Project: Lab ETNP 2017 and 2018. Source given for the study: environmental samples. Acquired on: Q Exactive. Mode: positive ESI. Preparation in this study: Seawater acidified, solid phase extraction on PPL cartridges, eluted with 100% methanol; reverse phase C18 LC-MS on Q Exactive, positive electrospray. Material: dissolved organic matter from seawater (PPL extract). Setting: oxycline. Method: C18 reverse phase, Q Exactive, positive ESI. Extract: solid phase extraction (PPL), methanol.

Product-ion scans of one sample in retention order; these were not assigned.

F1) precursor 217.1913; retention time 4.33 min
109.1012; 54
155.1067; 29
157.0412; 43
172.1331; 78
173.1173; 100

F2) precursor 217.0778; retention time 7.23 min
119.0095; 2
157.0412; 23
171.0807; 3
171.1170; 4
217.0779; 100

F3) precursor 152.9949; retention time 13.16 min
79.9966; 6
88.0043; 17
88.9524; 9
89.0020; 100
91.0089; 2
97.0095; 7
98.0073; 30
98.0173; 5
100.0145; 29
101.0110; 14
109.0195; 4
111.0203; 10
111.9684; 60
112.0180; 78
115.9641; 9
117.9595; 38
118.9675; 5
121.0235; 3
129.9789; 22
133.9745; 3
135.9701; 17
138.9800; 3
140.9755; 12
152.9950; 7

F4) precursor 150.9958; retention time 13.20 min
77.9989; 20
87.0041; 100
90.0084; 2
96.0093; 4
99.0137; 7
110.0200; 38
113.9637; 92
128.0192; 3
131.9742; 39

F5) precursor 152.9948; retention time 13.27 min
79.9970; 5
88.0044; 13
88.0232; 3
88.9524; 12
89.0020; 100
97.0097; 8
98.0074; 44
98.0174; 6
100.0137; 30
101.0112; 17
102.0218; 3
106.9630; 3
107.0858; 3
109.0186; 5
111.0206; 7
111.9684; 81
112.0180; 56
115.9643; 9
117.9595; 38
118.9673; 5
121.0234; 3
129.9790; 35
130.0169; 5
133.9747; 3
135.9702; 19
138.9809; 3
140.9755; 12
152.9947; 9
